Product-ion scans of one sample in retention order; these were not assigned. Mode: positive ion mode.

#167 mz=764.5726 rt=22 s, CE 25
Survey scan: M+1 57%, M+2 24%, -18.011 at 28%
102.1281:1.000
217.2406:0.046
473.9391:0.048
543.2962:0.058
585.3751:0.049
623.4990:0.090
725.0743:0.046

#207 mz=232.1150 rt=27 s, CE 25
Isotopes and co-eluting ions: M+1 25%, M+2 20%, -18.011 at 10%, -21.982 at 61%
76.9116:0.028
79.0891:0.025
109.0473:0.026
133.9320:0.028
173.0803:0.049
232.1150:1.000

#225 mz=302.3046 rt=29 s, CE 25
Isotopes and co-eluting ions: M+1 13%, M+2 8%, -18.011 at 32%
165.9817:0.034
302.3041:1.000

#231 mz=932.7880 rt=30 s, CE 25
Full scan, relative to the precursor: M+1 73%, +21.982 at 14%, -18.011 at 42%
97.9501:0.611
98.9582:0.654
191.2401:0.642
194.0334:0.655
201.8719:0.560
231.2837:1.000
293.2069:0.718

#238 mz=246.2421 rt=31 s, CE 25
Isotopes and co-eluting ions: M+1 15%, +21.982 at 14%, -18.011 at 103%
228.2304:0.047
246.2423:1.000

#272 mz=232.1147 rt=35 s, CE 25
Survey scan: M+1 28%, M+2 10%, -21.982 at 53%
123.8502:0.028
169.0850:0.028
232.1145:1.000

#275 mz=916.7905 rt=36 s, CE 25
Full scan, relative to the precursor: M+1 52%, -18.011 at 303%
260.2187:0.946
694.2983:1.000

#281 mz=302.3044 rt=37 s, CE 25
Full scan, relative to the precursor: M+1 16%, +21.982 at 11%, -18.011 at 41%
110.9408:0.030
227.7559:0.027
302.3039:1.000

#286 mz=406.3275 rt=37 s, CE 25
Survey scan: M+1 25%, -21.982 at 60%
98.2704:0.255
107.6866:0.186
133.4723:0.230
267.3971:0.209
360.3222:0.916
406.3249:1.000

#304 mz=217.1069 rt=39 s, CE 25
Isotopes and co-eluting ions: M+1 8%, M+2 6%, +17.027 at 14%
80.9481:0.042
84.8725:0.026
89.0599:0.063
101.0598:0.031
111.0442:0.252
129.0545:0.123
143.0695:0.030
155.0699:0.558
173.0805:0.603
199.0956:0.070
217.1054:1.000

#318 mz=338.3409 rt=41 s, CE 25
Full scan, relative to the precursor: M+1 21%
88.1125:0.225
95.0860:0.193
97.1016:0.196
109.9451:0.177
140.0827:0.189
165.8649:0.192
201.7739:0.182
301.2196:0.222
321.3172:0.201
338.3403:1.000

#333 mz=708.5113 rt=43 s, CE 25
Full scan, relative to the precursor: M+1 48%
495.2646:0.900
551.3262:0.871
607.3913:1.000
663.4508:0.539

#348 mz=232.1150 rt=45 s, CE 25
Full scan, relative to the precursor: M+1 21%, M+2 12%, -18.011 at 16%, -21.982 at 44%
147.1870:0.030
232.1151:1.000

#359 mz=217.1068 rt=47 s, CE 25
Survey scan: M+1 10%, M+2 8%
80.9480:0.073
83.0495:0.025
89.0600:0.051
90.9762:0.031
101.0595:0.056
111.0444:0.250
119.0853:0.030
129.0542:0.121
155.0700:0.482
159.1190:0.027
173.0805:0.539
199.0953:0.062
199.1490:0.030
217.1053:1.000

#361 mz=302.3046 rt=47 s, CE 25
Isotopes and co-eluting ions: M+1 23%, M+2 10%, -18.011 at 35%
274.3432:0.038
302.3042:1.000

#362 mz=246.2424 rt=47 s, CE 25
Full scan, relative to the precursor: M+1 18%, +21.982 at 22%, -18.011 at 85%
246.1102:0.065
246.1492:0.048
246.2422:1.000
246.2653:0.026

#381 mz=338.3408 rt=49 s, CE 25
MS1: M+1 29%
81.0706:0.309
83.0858:0.327
97.1014:0.431
110.9461:0.301
112.1287:0.238
163.1492:0.226
195.9233:0.292
303.3036:0.330
321.3152:0.367
338.3400:1.000

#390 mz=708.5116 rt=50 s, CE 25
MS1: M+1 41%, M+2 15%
97.9702:0.098
114.0089:0.102
215.8551:0.111
301.2435:0.293
495.2668:0.554
551.3279:1.000
607.3926:0.870
663.4592:0.521

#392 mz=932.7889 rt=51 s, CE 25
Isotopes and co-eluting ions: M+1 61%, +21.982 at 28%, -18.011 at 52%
167.0440:0.603
184.5607:0.742
301.2397:1.000

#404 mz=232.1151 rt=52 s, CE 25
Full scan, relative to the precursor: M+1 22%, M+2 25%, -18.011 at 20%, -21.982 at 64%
232.0901:0.039
232.1148:1.000
232.1408:0.036
232.1703:0.078

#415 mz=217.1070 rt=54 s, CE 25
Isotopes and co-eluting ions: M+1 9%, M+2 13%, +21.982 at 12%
80.9480:0.056
89.0599:0.070
101.0599:0.062
111.0442:0.333
129.0543:0.122
133.1005:0.053
155.0701:0.701
161.1311:0.058
173.0807:0.795
199.0954:0.104
217.1053:1.000

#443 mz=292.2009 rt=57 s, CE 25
147.0437:0.073
159.0274:1.000
160.0313:0.880
204.1016:0.366
221.1278:0.038
275.1744:0.212
292.1985:0.168

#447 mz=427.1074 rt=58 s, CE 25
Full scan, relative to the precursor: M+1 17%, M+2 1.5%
159.0274:1.000
291.0692:0.667

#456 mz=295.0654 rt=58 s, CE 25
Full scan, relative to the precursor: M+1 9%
159.0273:1.000

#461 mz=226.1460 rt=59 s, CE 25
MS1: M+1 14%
183.0913:0.019
211.1225:0.462
226.1456:1.000

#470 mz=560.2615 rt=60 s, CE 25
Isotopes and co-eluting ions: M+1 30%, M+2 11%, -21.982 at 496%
140.0580:0.010
140.0717:0.006
560.2600:1.000

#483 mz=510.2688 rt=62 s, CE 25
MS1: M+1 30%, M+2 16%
86.0967:0.009
140.0683:0.016
176.0665:0.007
184.0728:0.009
185.9593:0.009
220.2453:0.008
289.0399:0.011
301.2202:0.015
440.3947:0.006
466.2658:0.007
510.2685:1.000

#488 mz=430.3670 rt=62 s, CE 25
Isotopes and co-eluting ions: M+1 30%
430.1823:0.006
430.2293:0.009
430.3673:1.000
430.5073:0.006

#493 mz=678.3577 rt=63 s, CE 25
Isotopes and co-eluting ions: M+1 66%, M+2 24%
91.0838:0.005
228.0281:0.010
303.0851:0.005
329.7337:0.006
459.3864:0.005
508.2895:0.006
594.2056:0.015
678.3580:1.000

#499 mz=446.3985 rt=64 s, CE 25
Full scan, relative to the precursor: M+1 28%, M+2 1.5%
111.5948:0.012
428.3930:0.007
446.3990:1.000

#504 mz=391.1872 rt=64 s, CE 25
137.0468:0.086
149.0230:1.000
167.0337:0.167
176.0659:0.181
177.0879:0.100
187.9091:0.077
207.0989:0.186
221.1152:0.228
269.1079:0.087
301.2120:0.088
355.2599:0.221
373.1996:0.117
373.2699:0.130

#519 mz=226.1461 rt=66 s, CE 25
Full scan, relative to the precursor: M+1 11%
183.0911:0.021
184.0945:0.025
211.1224:0.431
226.1452:1.000

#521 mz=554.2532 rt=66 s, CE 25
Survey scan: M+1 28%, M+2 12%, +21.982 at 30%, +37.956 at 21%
104.1072:0.019
140.0682:0.097
148.0035:0.079
163.9772:0.318
184.0728:0.223
288.1000:0.019
411.2282:0.264
429.2389:0.462
486.2056:0.037
500.2215:0.345
518.2321:0.549
518.3214:0.021
536.2427:0.624
554.2532:1.000

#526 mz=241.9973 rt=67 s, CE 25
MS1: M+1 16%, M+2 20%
91.0545:0.029
95.0856:0.018
110.9388:0.023
140.0703:0.024
177.9660:0.042
196.1316:0.023
200.0702:0.035
214.1404:0.058
224.1724:0.026
227.1171:0.028
228.0209:0.025
228.0427:0.024
241.9966:1.000

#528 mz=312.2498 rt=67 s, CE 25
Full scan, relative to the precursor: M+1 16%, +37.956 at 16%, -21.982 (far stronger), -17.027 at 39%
78.0604:0.012
78.0646:0.008
83.8885:0.007
109.1015:0.009
110.9393:0.010
126.8657:0.007
176.0649:0.036
189.1122:0.007
276.0887:0.023
276.1216:0.016
277.2153:0.012
294.0974:0.008
294.1324:0.009
303.0796:0.007
312.2494:1.000

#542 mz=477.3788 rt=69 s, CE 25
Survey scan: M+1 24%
102.1279:1.000

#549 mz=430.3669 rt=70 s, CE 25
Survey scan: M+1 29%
172.1153:0.005
430.3673:1.000

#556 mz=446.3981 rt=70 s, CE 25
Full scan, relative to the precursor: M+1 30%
119.0854:0.020
135.0797:0.008
428.3868:0.007
446.3985:1.000

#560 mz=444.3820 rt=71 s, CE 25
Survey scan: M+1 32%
111.0909:0.013
111.1006:0.007
426.3794:0.007
444.3827:1.000

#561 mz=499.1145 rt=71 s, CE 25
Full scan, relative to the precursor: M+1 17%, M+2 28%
84.9116:1.000
463.2692:0.048
499.1129:0.097

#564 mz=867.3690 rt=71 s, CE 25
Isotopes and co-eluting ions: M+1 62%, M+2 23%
453.1660:1.000

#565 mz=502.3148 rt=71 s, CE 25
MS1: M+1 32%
88.1124:1.000
119.0855:0.045

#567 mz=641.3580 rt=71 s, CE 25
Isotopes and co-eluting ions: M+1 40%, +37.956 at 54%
184.0990:0.541
185.1068:0.078
227.1536:1.000

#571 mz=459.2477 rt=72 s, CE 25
119.0854:1.000
120.0887:0.272
135.0800:0.124
415.2110:0.038
442.1935:0.116
459.2520:0.221

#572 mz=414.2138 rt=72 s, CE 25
119.0856:0.020
414.2141:1.000

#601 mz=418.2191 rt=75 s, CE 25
91.0546:0.033
119.0855:1.000
120.0888:0.936
121.0921:0.257
122.0959:0.036
256.2630:0.097
400.3787:0.081

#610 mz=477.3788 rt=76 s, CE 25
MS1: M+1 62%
102.1279:1.000

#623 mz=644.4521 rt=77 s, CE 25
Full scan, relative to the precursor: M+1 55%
230.2472:1.000

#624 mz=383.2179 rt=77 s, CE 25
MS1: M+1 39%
81.0704:0.316
82.0235:0.141
92.9223:0.141
93.0702:0.165
99.0443:0.398
100.0480:0.146
104.9224:0.145
109.1011:0.228
171.1149:0.144
217.1967:0.127
229.7814:0.166
296.1429:0.140
324.0732:0.138
365.3248:0.129
383.2126:1.000

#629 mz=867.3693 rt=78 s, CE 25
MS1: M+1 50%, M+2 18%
453.1662:1.000

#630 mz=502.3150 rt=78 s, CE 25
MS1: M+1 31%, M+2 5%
88.1124:1.000
119.0855:0.069

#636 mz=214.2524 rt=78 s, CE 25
95.0857:0.006
214.2524:1.000

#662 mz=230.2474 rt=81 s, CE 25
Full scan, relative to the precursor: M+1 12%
212.2365:0.030
230.2472:1.000

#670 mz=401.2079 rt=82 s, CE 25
119.0848:0.488
199.9320:0.431
215.1434:0.463
224.9491:0.447
401.2097:1.000

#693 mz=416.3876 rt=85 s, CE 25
119.0855:1.000
120.0888:0.597
416.3876:0.441

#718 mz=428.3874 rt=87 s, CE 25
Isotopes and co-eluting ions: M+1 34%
107.0925:0.013
107.1016:0.007
357.2688:0.011
428.3876:1.000

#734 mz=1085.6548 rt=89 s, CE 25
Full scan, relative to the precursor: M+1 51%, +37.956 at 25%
104.1072:0.095
184.0730:1.000
518.3231:0.184
568.3384:0.149

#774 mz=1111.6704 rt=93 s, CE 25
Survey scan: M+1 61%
86.0968:0.032
104.1071:0.047
184.0729:1.000
544.3387:0.126
568.3386:0.144

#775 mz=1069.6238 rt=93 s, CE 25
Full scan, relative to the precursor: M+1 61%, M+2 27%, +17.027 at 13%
184.0729:1.000
544.3384:0.198

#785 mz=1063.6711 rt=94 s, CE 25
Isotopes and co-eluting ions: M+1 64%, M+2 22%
184.0729:1.000
520.3387:0.124
544.3386:0.130

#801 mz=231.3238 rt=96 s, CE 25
126.9432:0.915
144.8836:1.000
163.1127:0.809
171.1149:0.784

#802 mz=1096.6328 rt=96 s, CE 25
86.0967:0.037
104.1072:0.104
184.0730:1.000
185.0764:0.181
186.0773:0.067
568.3385:0.042
569.3431:0.088
570.3486:0.130
571.3529:0.094

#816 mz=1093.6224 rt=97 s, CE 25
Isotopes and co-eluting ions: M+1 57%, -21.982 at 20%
104.1071:0.108
184.0728:1.000
550.3281:0.050
568.3381:0.344

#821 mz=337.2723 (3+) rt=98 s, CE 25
79.0547:0.018
81.0703:0.101
83.0859:0.055
93.0701:0.026
95.0858:0.098
97.1014:0.037
107.0856:0.026
109.1013:0.057
121.1011:0.031
123.1167:0.039
133.1010:0.025
135.1165:0.023
137.1322:0.019
147.1164:0.022
149.1323:0.018
161.1321:0.022
263.2361:0.030
337.2726:1.000

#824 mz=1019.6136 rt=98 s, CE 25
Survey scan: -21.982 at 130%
86.0967:0.033
104.1072:0.478
184.0729:1.000
476.3131:0.134
483.2477:0.084
494.3230:0.955
518.3236:0.051
542.3203:0.101
568.3365:0.088

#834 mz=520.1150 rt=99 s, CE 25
86.0968:0.030
104.1071:0.067
184.0729:1.000

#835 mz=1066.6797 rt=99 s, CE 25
86.0967:0.032
104.1071:0.081
184.0729:1.000
185.0763:0.217
186.0772:0.118
520.3386:0.055
521.3420:0.077
522.3444:0.059
523.3477:0.031
545.3422:0.061
546.3454:0.072
547.3492:0.042
1066.6815:0.038

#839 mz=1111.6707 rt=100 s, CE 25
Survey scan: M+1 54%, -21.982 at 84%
86.0967:0.033
104.1071:0.107
184.0728:1.000
544.3381:0.172
568.3380:0.180

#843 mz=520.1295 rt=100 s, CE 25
86.0968:0.032
104.1072:0.082
184.0729:1.000

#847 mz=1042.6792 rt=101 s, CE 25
86.0967:0.033
104.1071:0.098
184.0729:1.000
185.0763:0.263
186.0772:0.152
520.3386:0.090
521.3417:0.179
522.3441:0.178
523.3470:0.088
1042.6818:0.056

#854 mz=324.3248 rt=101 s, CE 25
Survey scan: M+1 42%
81.0785:0.013
81.0846:0.006
324.3250:1.000

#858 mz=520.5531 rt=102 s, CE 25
86.0968:0.038
104.1071:0.115
184.0729:1.000

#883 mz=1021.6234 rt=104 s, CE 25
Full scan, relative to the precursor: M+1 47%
104.1072:0.138
184.0729:1.000
502.3273:0.053
520.3386:0.398
544.3388:0.069

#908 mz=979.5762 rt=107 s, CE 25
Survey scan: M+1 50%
203.1790:0.049
269.2256:0.041
337.2726:0.899
361.2726:1.000
460.2820:0.041
478.2918:0.108
484.2805:0.035
502.2913:0.122

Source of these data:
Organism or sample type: Mus musculus
MS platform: Thermo Q Exactive Plus Orbitrap
Method: positive mode, reversed phase C18
Treatment: 24 h fasting, no NAC
Material: liver
Genotype: wild type
Sample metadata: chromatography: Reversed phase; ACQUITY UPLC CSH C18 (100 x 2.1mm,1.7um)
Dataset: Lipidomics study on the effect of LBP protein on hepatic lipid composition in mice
